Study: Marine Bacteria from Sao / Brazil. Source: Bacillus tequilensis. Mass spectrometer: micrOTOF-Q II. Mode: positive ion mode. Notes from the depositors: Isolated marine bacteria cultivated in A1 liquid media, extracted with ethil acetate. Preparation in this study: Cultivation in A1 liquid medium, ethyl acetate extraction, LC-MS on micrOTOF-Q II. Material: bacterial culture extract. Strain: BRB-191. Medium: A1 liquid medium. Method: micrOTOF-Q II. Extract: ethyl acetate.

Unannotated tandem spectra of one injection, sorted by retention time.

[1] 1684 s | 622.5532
(98.0980, 3%)
(291.2276, 5%)
(292.2386, 4%)
(380.3304, 55%)
(381.3342, 15%)
(382.3397, 5%)
(602.4233, 3%)
(603.4382, 3%)
(619.4617, 6%)
(620.4923, 4%)
(622.5547, 100%)

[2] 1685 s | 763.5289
(124.9982, 16%)
(133.0834, 13%)
(184.0779, 9%)
(211.1225, 4%)
(285.2790, 7%)
(291.2310, 5%)
(309.1881, 5%)
(327.7538, 5%)
(329.3023, 11%)
(335.2565, 7%)
(353.2182, 6%)
(357.1498, 12%)
(393.7824, 6%)
(747.5125, 10%)
(748.5317, 6%)
(755.0306, 7%)
(755.5195, 6%)
(760.5876, 65%)
(760.8488, 11%)
(761.5823, 100%)
(761.8498, 17%)
(763.5391, 18%)

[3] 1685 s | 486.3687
(91.0519, 13%)
(109.0949, 9%)
(117.0846, 10%)
(118.0783, 12%)
(121.0626, 27%)
(133.0799, 10%)
(271.1550, 8%)
(284.1879, 9%)
(291.2271, 25%)
(292.2425, 11%)
(305.2434, 100%)
(306.2621, 19%)
(311.1841, 16%)
(315.1815, 64%)
(316.1747, 8%)
(329.1938, 17%)
(335.2575, 20%)
(441.3064, 16%)
(466.4464, 8%)
(469.3514, 42%)
(470.3474, 18%)
(484.4982, 15%)

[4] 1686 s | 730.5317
(101.0543, 6%)
(130.0375, 9%)
(255.2355, 28%)
(256.2308, 11%)
(313.2205, 7%)
(355.1890, 7%)
(357.1465, 10%)
(373.1181, 5%)
(387.3069, 8%)
(519.4213, 8%)
(538.4920, 8%)
(547.3252, 7%)
(589.5166, 13%)
(590.5302, 8%)
(593.5379, 11%)
(658.1505, 6%)
(674.1812, 7%)
(713.5106, 24%)
(715.4913, 11%)
(727.4588, 8%)
(728.4310, 11%)
(730.5339, 100%)

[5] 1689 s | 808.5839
(107.0815, 5%)
(115.0886, 5%)
(147.1055, 8%)
(291.2337, 7%)
(302.1480, 5%)
(357.1310, 8%)
(369.2815, 5%)
(382.2570, 6%)
(398.1584, 6%)
(423.3176, 16%)
(424.3076, 5%)
(465.3175, 5%)
(513.3615, 7%)
(657.4642, 11%)
(658.4666, 9%)
(697.9633, 6%)
(716.5203, 5%)
(791.5321, 8%)
(792.5353, 11%)
(793.5761, 9%)
(794.5458, 16%)
(808.5835, 100%)

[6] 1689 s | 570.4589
(133.0842, 7%)
(269.1748, 8%)
(287.2357, 5%)
(291.2331, 17%)
(315.2864, 4%)
(317.2457, 5%)
(327.2034, 9%)
(331.2625, 4%)
(335.2553, 23%)
(337.2022, 5%)
(355.2082, 22%)
(371.2291, 100%)
(372.2284, 27%)
(373.2268, 5%)
(481.3543, 11%)
(553.4275, 14%)
(557.4029, 20%)
(570.4550, 27%)

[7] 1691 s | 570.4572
(133.0855, 12%)
(269.1741, 9%)
(273.2218, 6%)
(283.1781, 4%)
(291.2335, 18%)
(327.2026, 6%)
(331.2628, 6%)
(335.2541, 19%)
(337.2075, 6%)
(355.2086, 24%)
(371.2277, 100%)
(372.2342, 20%)
(481.3498, 17%)
(553.4352, 24%)
(554.4327, 8%)
(557.4052, 19%)
(570.4525, 26%)

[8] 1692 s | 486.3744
(103.0661, 10%)
(105.0683, 25%)
(107.0559, 11%)
(117.0697, 15%)
(119.0496, 9%)
(121.0641, 28%)
(261.2192, 24%)
(285.1787, 12%)
(287.2369, 10%)
(291.2309, 39%)
(292.2493, 11%)
(293.1775, 9%)
(305.2475, 100%)
(306.2509, 23%)
(311.1921, 18%)
(315.1788, 30%)
(329.1930, 28%)
(335.2490, 23%)
(336.2584, 9%)
(441.3242, 14%)
(469.3495, 44%)
(470.3464, 10%)

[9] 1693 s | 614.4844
(133.0881, 4%)
(371.2178, 6%)
(415.2536, 100%)
(416.2557, 23%)
(597.4573, 7%)
(614.4826, 39%)

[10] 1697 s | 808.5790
(121.0653, 3%)
(146.9904, 3%)
(291.2237, 10%)
(292.2283, 3%)
(299.2478, 3%)
(320.7520, 3%)
(380.3035, 5%)
(424.3289, 3%)
(482.3689, 3%)
(483.3512, 3%)
(510.0369, 3%)
(511.3382, 4%)
(555.3960, 3%)
(657.4567, 11%)
(658.4778, 12%)
(659.4633, 4%)
(715.4998, 4%)
(791.5191, 4%)
(792.5581, 15%)
(793.5579, 5%)
(804.1923, 3%)
(808.5759, 100%)

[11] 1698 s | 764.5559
(121.0649, 4%)
(261.1988, 2%)
(291.2311, 9%)
(317.2313, 2%)
(335.2549, 2%)
(377.2414, 2%)
(381.2651, 2%)
(423.3051, 2%)
(487.2845, 3%)
(555.3919, 3%)
(613.4379, 12%)
(614.4315, 7%)
(632.4792, 2%)
(671.4601, 3%)
(672.4842, 2%)
(747.5248, 18%)
(748.5270, 9%)
(749.5250, 3%)
(761.5922, 13%)
(761.8816, 3%)
(762.6036, 12%)
(764.5497, 100%)

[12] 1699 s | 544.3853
(87.0384, 8%)
(109.0997, 4%)
(121.0657, 9%)
(123.0352, 4%)
(131.0526, 4%)
(276.1575, 7%)
(289.1117, 4%)
(289.7004, 5%)
(291.2332, 20%)
(309.2163, 4%)
(310.0663, 4%)
(315.1894, 9%)
(335.2557, 6%)
(388.2070, 4%)
(398.3069, 4%)
(401.2151, 15%)
(426.1181, 12%)
(525.3773, 4%)
(527.3708, 8%)
(542.1603, 6%)
(542.4044, 4%)
(544.3820, 100%)
